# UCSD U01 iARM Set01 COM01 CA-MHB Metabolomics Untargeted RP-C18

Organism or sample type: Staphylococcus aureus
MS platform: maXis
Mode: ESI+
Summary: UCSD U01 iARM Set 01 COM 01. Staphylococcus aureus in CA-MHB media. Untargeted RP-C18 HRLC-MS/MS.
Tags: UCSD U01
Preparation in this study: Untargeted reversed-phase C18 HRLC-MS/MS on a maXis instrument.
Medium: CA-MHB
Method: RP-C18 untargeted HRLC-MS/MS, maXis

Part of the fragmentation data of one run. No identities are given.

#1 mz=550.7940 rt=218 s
230.1166 : 1000
337.2257 : 418
136.0800 : 330
155.0859 : 271
365.2213 : 242
183.1530 : 232
235.1471 : 221
217.1369 : 194
70.0713 : 171
252.1377 : 158
245.1316 : 146
213.0891 : 139
231.1195 : 129
263.1425 : 118

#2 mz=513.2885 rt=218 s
245.1178 : 1000
342.1833 : 400
455.2668 : 350
171.1531 : 326
120.0852 : 290
217.1369 : 268
70.0713 : 184
427.2716 : 175
195.1163 : 160
472.2930 : 152
246.1213 : 124
358.2144 : 120
456.2704 : 108
126.0594 : 104

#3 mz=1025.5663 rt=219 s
827.4303 : 1000
1025.5674 : 646
828.4338 : 461
781.4614 : 403
583.3249 : 323
782.4639 : 181
584.3275 : 118
829.4366 : 116
455.2668 : 100
653.4034 : 81
342.1831 : 80
373.1736 : 59
245.1170 : 53
783.4673 : 50

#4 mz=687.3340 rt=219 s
229.1577 : 1000
217.0850 : 250
534.2201 : 182
212.1064 : 173
440.2518 : 143
230.1614 : 134
288.1219 : 103
70.0706 : 101
167.0858 : 80
309.1483 : 80
647.3068 : 72
189.0910 : 69
185.0966 : 62
184.1120 : 52

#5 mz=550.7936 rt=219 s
230.1165 : 1000
337.2261 : 399
136.0800 : 343
155.0858 : 269
183.1534 : 253
365.2193 : 212
235.1464 : 206
217.1362 : 183
70.0712 : 159
245.1313 : 158
252.1364 : 152
213.0911 : 148
263.1430 : 121
231.1197 : 110

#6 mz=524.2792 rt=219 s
171.1526 : 1000
425.2122 : 978
229.1577 : 812
425.7107 : 600
70.0720 : 454
376.6878 : 338
245.1310 : 303
199.1477 : 285
86.1024 : 242
72.0881 : 197
217.1348 : 194
129.1079 : 180
116.0747 : 156
480.2633 : 146

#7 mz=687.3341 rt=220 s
229.1575 : 1000
217.0854 : 243
212.1056 : 184
534.2215 : 180
440.2520 : 156
70.0713 : 138
167.0853 : 97
288.1220 : 95
309.1469 : 92
230.1620 : 92
189.0915 : 85
184.1107 : 66
428.2112 : 65
120.0856 : 63

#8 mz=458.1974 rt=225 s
229.1578 : 1000
70.0710 : 357
202.0573 : 207
129.1077 : 156
154.0545 : 127
183.1538 : 126
136.0792 : 92
230.1596 : 85
84.0500 : 73
86.0960 : 71
110.0749 : 70
116.0735 : 55

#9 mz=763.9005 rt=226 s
244.1324 : 1000
147.0815 : 195
245.1319 : 157
365.2197 : 131
337.2262 : 125
229.1579 : 119
656.3211 : 106
70.0726 : 105
263.1421 : 99
230.1131 : 83
413.2000 : 82
326.2065 : 82
211.1478 : 63
217.1385 : 61

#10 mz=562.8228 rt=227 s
171.1533 : 1000
455.2671 : 971
344.1845 : 878
342.1832 : 779
227.1058 : 753
199.1112 : 646
245.1302 : 628
472.2935 : 461
217.1371 : 434
120.0856 : 414
427.2717 : 409
199.1476 : 394
229.1210 : 373
70.0712 : 364

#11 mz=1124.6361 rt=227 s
926.5005 : 1000
1124.6365 : 944
927.5037 : 512
781.4623 : 510
583.3254 : 375
782.4653 : 223
928.5038 : 146
584.3286 : 131
455.2677 : 106
472.2422 : 105
344.1848 : 95
653.4036 : 88
342.1833 : 79
783.4661 : 57

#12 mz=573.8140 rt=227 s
474.7458 : 1000
475.2471 : 570
171.1534 : 557
426.2195 : 436
70.0716 : 217
199.1485 : 189
475.7507 : 166
426.7204 : 161
126.0590 : 95
116.0758 : 92
217.1346 : 88
187.1121 : 87
72.0862 : 82
425.7097 : 75

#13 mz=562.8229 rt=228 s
455.2670 : 1000
171.1529 : 934
342.1833 : 925
227.1057 : 742
245.1302 : 738
199.1111 : 697
344.1837 : 690
472.2940 : 551
120.0856 : 480
217.1369 : 448
70.0714 : 433
427.2723 : 419
199.1473 : 393
229.1210 : 369

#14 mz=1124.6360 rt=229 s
926.4988 : 1000
1124.6362 : 841
781.4611 : 530
927.5023 : 479
583.3246 : 405
782.4652 : 250
928.5060 : 157
584.3283 : 150
455.2664 : 131
472.2414 : 104
653.4022 : 98
344.1836 : 96
342.1836 : 95
783.4666 : 64

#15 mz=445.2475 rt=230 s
136.0800 : 1000
229.1574 : 469
217.1358 : 328
245.1318 : 259
235.1466 : 238
70.0715 : 176
155.0862 : 173
286.1780 : 170
383.2315 : 137
127.0914 : 104
218.1378 : 102
399.2018 : 92
120.0857 : 89
137.0823 : 86

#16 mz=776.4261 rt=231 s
245.1164 : 1000
583.3265 : 289
725.4208 : 228
230.1135 : 201
455.2645 : 150
331.1630 : 137
296.1993 : 136
464.2230 : 131
395.2683 : 108
584.3201 : 106
626.3574 : 106
197.1317 : 100
246.1201 : 95
555.3221 : 85

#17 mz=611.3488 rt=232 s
245.1166 : 1000
296.1990 : 304
197.1314 : 211
583.3261 : 208
169.1379 : 148
455.2674 : 143
342.1806 : 142
246.1197 : 137
86.1021 : 109
70.0715 : 100
395.2681 : 93
427.2712 : 87
584.3280 : 80
148.0650 : 74

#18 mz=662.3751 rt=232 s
245.1167 : 1000
397.2445 : 254
298.1825 : 199
496.3124 : 180
583.3214 : 170
70.0713 : 135
229.1580 : 133
342.1846 : 116
246.1193 : 109
244.1307 : 100
455.2679 : 92
217.1393 : 86
120.0859 : 81
227.1053 : 78

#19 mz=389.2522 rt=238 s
389.2522 : 1000
387.2357 : 133
184.0802 : 94
188.1462 : 57
84.0870 : 43
229.1002 : 43
277.1618 : 43
110.0760 : 43
96.9148 : 42
183.0919 : 38

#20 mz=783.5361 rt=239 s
298.2142 : 1000
411.2984 : 902
524.3813 : 492
185.1314 : 393
623.4490 : 350
412.3011 : 342
510.3690 : 257
227.1798 : 209
340.2618 : 196
694.4880 : 189
525.3865 : 177
783.5349 : 166
397.2839 : 164
496.3911 : 160

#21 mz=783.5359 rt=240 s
298.2153 : 1000
411.2969 : 931
524.3814 : 466
623.4476 : 347
510.3638 : 326
185.1319 : 257
227.1790 : 254
299.2165 : 199
525.3829 : 189
340.2601 : 180
412.3049 : 180
694.4821 : 177
397.2830 : 176
383.3031 : 162

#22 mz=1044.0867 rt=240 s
245.1157 : 1000
827.4327 : 416
583.3269 : 322
828.4286 : 198
584.3256 : 134
246.1202 : 124
1032.6077 : 91
342.1826 : 85
455.2671 : 83
355.1626 : 79
865.4790 : 64
373.1737 : 63
829.4377 : 63
472.2944 : 52

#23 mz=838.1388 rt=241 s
245.1166 : 1000
583.3220 : 312
340.1645 : 169
653.3593 : 163
342.1826 : 161
453.2484 : 153
584.3303 : 153
455.2675 : 132
246.1179 : 130
827.4243 : 119
226.1217 : 114
70.0709 : 74
638.3494 : 71
555.3224 : 65

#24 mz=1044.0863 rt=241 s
245.1155 : 1000
827.4293 : 376
583.3248 : 326
828.4324 : 161
246.1205 : 128
584.3285 : 118
373.1755 : 98
455.2716 : 86
342.1827 : 82
1032.6024 : 77
355.1630 : 65
865.4740 : 58
1033.6179 : 48
638.3568 : 41

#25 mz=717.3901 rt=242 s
245.1170 : 1000
409.2107 : 387
583.3243 : 339
508.2780 : 317
381.2180 : 229
584.3245 : 196
169.1372 : 179
310.1441 : 154
455.2691 : 154
244.1315 : 154
342.1822 : 150
509.2837 : 139
427.2724 : 125
480.2811 : 100

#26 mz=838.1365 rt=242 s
245.1170 : 1000
583.3266 : 337
246.1194 : 203
342.1855 : 196
584.3260 : 195
827.4257 : 163
453.2461 : 156
638.3600 : 152
653.3495 : 152
455.2685 : 134
427.2726 : 132
197.1324 : 95
636.3482 : 95
296.1916 : 93

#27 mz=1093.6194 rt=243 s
344.1847 : 1000
926.4949 : 381
345.1874 : 205
583.3252 : 204
927.5020 : 193
227.1052 : 191
472.2440 : 103
1033.6072 : 85
1032.6158 : 74
584.3295 : 69
585.3286 : 68
455.2641 : 67
229.1198 : 67
928.5109 : 63

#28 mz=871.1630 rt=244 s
344.1844 : 1000
583.3231 : 469
227.1044 : 228
345.1833 : 177
653.3663 : 151
453.2456 : 150
455.2713 : 147
584.3298 : 142
340.1636 : 128
199.1116 : 123
296.1993 : 114
545.8013 : 110
638.3496 : 103
472.2376 : 96

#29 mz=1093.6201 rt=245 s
344.1843 : 1000
926.4976 : 400
583.3261 : 272
927.5007 : 203
345.1862 : 198
227.1075 : 196
455.2671 : 99
342.1811 : 82
229.1227 : 75
638.3519 : 72
555.3265 : 71
1032.6086 : 71
472.2388 : 70
865.4839 : 60

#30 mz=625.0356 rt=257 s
622.0295 : 1000
623.0325 : 182
540.0068 : 106
477.9907 : 42
558.0186 : 36
475.9935 : 22
455.9879 : 21
393.9713 : 20

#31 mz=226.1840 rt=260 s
214.1134 : 1000
159.0974 : 243
213.1055 : 203
136.0651 : 98
185.1105 : 98
91.0594 : 80
137.0748 : 64
130.0719 : 50
81.0500 : 48
132.0863 : 44
131.0772 : 26
120.0845 : 26
168.0870 : 24
199.0922 : 24

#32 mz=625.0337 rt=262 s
622.0295 : 1000
623.0328 : 190
540.0062 : 104
477.9907 : 39
558.0177 : 38
475.9945 : 24

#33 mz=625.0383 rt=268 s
622.0295 : 1000
623.0325 : 188
540.0070 : 105
558.0176 : 38
477.9908 : 38
475.9943 : 23
393.9715 : 21

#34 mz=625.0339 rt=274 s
622.0296 : 1000
623.0330 : 184
540.0070 : 106
477.9913 : 41
558.0181 : 37
475.9940 : 23
455.9889 : 21
393.9725 : 21

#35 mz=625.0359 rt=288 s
622.0297 : 1000
623.0319 : 188
540.0066 : 105
477.9904 : 43
558.0171 : 38
475.9945 : 23
393.9739 : 20

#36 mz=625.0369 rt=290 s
622.0295 : 1000
623.0323 : 186
540.0067 : 101
477.9908 : 37
558.0177 : 35
475.9940 : 22
455.9887 : 20

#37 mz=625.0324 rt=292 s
622.0295 : 1000
623.0327 : 186
540.0068 : 111
477.9894 : 42
558.0176 : 37
475.9943 : 23
393.9719 : 22
455.9883 : 21

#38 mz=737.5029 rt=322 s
737.5030 : 1000
437.1991 : 13

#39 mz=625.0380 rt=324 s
622.0298 : 1000
623.0327 : 182
540.0069 : 101
477.9906 : 44
558.0153 : 40
475.9949 : 23
393.9736 : 21
455.9887 : 20

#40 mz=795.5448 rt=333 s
795.5456 : 1000
793.4742 : 12

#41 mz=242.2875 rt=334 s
242.2869 : 1000
71.0910 : 176
85.1059 : 174

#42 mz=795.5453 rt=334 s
795.5445 : 1000
795.3728 : 13

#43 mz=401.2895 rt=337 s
401.2899 : 1000
283.2664 : 229
284.2714 : 95

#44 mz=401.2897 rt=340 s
401.2891 : 1000
296.2991 : 358
283.2669 : 153
297.2984 : 83

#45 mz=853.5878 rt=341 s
853.5845 : 1000
853.4695 : 25
853.4065 : 16

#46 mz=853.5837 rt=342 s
853.5867 : 1000
164.9324 : 10
116.0173 : 10

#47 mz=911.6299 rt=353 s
911.6292 : 1000
911.5043 : 24

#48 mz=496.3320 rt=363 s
496.3334 : 1000

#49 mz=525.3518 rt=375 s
525.3524 : 1000
389.2505 : 35

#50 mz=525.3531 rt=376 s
525.3520 : 1000
133.0907 : 56
522.3441 : 55
175.1359 : 35

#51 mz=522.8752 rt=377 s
521.3295 : 1000

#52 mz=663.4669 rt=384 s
663.4664 : 1000
622.0234 : 27

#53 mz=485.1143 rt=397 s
485.1142 : 1000

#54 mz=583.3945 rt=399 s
583.3939 : 1000
368.3536 : 70
558.0143 : 40
117.0956 : 29
369.3617 : 23

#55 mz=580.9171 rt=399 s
368.3528 : 1000
175.1362 : 624
186.1275 : 335

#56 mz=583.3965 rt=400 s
583.3952 : 1000
368.3525 : 65
558.0185 : 50
369.3537 : 17
123.1200 : 15

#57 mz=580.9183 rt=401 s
368.3548 : 1000
117.0956 : 583
369.3620 : 523
394.3618 : 445
215.1488 : 299
311.3022 : 299

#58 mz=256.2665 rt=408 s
256.2669 : 1000
88.0809 : 106
102.0953 : 64
115.9694 : 31
130.1267 : 31
116.1136 : 30
172.1715 : 28
228.8979 : 25
74.0690 : 23
186.1882 : 19
214.2213 : 19

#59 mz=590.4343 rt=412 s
590.4323 : 1000
117.0958 : 577
175.1370 : 452
99.0830 : 175

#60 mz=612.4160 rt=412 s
612.4177 : 1000
117.0960 : 31
99.0841 : 25
233.1772 : 24
283.2649 : 20
610.3439 : 18

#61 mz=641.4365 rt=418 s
641.4375 : 1000
117.0953 : 34
283.2651 : 29

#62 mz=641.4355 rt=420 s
641.4379 : 1000
117.0950 : 37
175.1375 : 27
283.2724 : 14
233.1872 : 14

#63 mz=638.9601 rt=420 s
117.0962 : 1000
175.1378 : 625
233.1757 : 368
81.0373 : 212
115.0786 : 203

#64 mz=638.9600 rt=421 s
117.0950 : 1000
175.1349 : 881
233.1757 : 569
429.2805 : 277

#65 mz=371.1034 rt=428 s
285.0125 : 1000
299.0650 : 508
267.0038 : 256
268.9822 : 239
286.0135 : 194
73.0540 : 194
91.0623 : 157
283.0340 : 145
281.0525 : 111
300.0659 : 98
149.0485 : 88
287.0103 : 88
167.0586 : 83
169.0396 : 73

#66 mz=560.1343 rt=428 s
560.1334 : 1000
358.0703 : 207
224.0656 : 140
357.0725 : 140
223.0694 : 120
225.0526 : 99
301.0612 : 83
286.0074 : 81
288.0098 : 73
300.0618 : 73
359.0716 : 70
227.0541 : 69
299.0638 : 56

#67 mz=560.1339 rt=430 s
560.1347 : 1000
302.0647 : 227
301.0629 : 220
227.0418 : 212
357.0807 : 200
224.0652 : 193
356.0782 : 188
223.0662 : 156
225.0695 : 147
286.0123 : 137
303.0630 : 132

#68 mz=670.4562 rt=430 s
670.4594 : 1000
175.1362 : 37
117.0958 : 33
233.1790 : 23
667.7905 : 21
389.2455 : 14
430.2845 : 12
668.1397 : 12
668.4565 : 11
622.0444 : 11
487.3277 : 10

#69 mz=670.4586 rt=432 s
670.4608 : 1000
117.0947 : 42
175.1382 : 27
667.7983 : 20
233.1757 : 11
389.2563 : 11
331.2095 : 10
667.4559 : 10
313.1967 : 8

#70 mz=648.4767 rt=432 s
117.0955 : 1000
175.1382 : 399
347.1722 : 269
233.1794 : 213
441.2901 : 175
115.0809 : 169
99.0855 : 155
118.0979 : 109
385.2310 : 86
108.0922 : 82
250.1772 : 80
291.2153 : 79
348.1756 : 77

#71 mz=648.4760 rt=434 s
117.0952 : 1000
441.2960 : 765
347.1801 : 485
175.1398 : 400
87.0502 : 286
233.1787 : 230
97.0699 : 183
403.2434 : 143
115.0793 : 140
59.0582 : 139
147.1220 : 136
137.1119 : 129
99.0874 : 128
348.1848 : 125

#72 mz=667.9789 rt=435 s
175.1384 : 1000
117.0968 : 863
496.2662 : 415
291.2202 : 396
622.0377 : 380
186.1296 : 329
115.0796 : 313
371.2456 : 313
389.2516 : 313
552.3401 : 281
563.3759 : 281
355.0697 : 256
622.4241 : 246

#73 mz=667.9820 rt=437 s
175.1371 : 1000
233.1756 : 942
563.3719 : 676
447.2972 : 640
117.0941 : 611
99.0844 : 568

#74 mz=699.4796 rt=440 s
699.4802 : 1000
175.1386 : 50
117.0963 : 42
118.0973 : 17

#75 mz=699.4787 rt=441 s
699.4811 : 1000
117.0954 : 66
175.1367 : 47
355.0716 : 22

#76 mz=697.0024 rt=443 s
117.0958 : 1000
175.1385 : 584
233.1799 : 490
371.2353 : 146
331.2059 : 111
291.2237 : 110
447.2980 : 108
679.4711 : 105
215.1510 : 104
389.2533 : 101

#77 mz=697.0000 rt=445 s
117.0964 : 1000
175.1384 : 624
99.0856 : 293
313.1998 : 231
157.1066 : 211
233.1792 : 204
447.2973 : 194
81.0374 : 190
157.1324 : 158
186.1283 : 158
371.2438 : 158
621.4202 : 154

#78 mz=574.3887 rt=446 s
574.3895 : 1000
572.0257 : 53

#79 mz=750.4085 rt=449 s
709.3814 : 1000
710.3853 : 677
711.3781 : 641
712.3840 : 165
747.4915 : 50
711.2657 : 48

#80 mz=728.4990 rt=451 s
728.5010 : 1000
117.0960 : 65
233.1782 : 50
175.1368 : 43
176.1380 : 17

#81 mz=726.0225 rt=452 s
175.1370 : 1000
117.0968 : 953
233.1798 : 617
291.2229 : 333
186.1262 : 308
551.5096 : 244
331.2196 : 211
215.1498 : 202
99.0891 : 199

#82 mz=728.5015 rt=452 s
728.5001 : 1000
117.0962 : 83
175.1368 : 48
186.1277 : 23
233.1798 : 21
176.1408 : 11
99.0859 : 9
429.2848 : 8
389.2523 : 8
244.1689 : 8
331.2136 : 7
487.3296 : 7

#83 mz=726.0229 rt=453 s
117.0958 : 1000
175.1372 : 612
186.1278 : 339
215.1477 : 298
233.1794 : 296
313.1983 : 216
99.0869 : 140
291.2255 : 138
685.4401 : 99
545.3599 : 97
157.1291 : 91
686.4383 : 84
244.1688 : 78

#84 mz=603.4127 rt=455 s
603.4082 : 1000
157.1244 : 30

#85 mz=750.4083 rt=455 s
709.3817 : 1000
711.3847 : 547
710.3812 : 488
712.3886 : 223
175.1382 : 34

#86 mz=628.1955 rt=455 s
355.0724 : 1000
223.0674 : 604
299.0637 : 503
356.0728 : 366
285.0126 : 337
359.0305 : 272
371.1028 : 247
225.0468 : 231
357.0706 : 224
224.0674 : 123
300.0657 : 112
281.0532 : 104
429.0920 : 92
286.0122 : 90

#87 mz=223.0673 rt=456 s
209.0150 : 1000
207.0356 : 539
191.0053 : 427
210.0177 : 140
208.0374 : 138
192.0062 : 124
169.0379 : 119
73.0528 : 91
196.9799 : 64
151.0269 : 61
116.9749 : 57
137.9717 : 53
171.0219 : 53

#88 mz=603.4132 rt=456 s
603.4095 : 1000
157.1266 : 62

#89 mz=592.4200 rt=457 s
355.0717 : 1000
285.0126 : 812
299.0633 : 574
239.0982 : 485
356.0743 : 344
167.0591 : 320
267.0017 : 247
149.0499 : 196
221.0886 : 193
157.1266 : 179
418.9947 : 165
73.0532 : 165
357.0715 : 156
286.0106 : 133

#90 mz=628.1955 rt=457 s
355.0724 : 1000
223.0668 : 617
299.0643 : 553
285.0125 : 382
356.0738 : 347
225.0468 : 250
359.0320 : 231
371.1036 : 207
357.0720 : 197
300.0644 : 152
224.0681 : 110
281.0539 : 110
429.0905 : 104
286.0133 : 95

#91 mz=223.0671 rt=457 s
209.0159 : 1000
207.0357 : 538
191.0037 : 441
169.0369 : 188
210.0146 : 130
208.0390 : 105
73.0532 : 104
192.0081 : 79
196.9755 : 74
211.0164 : 69
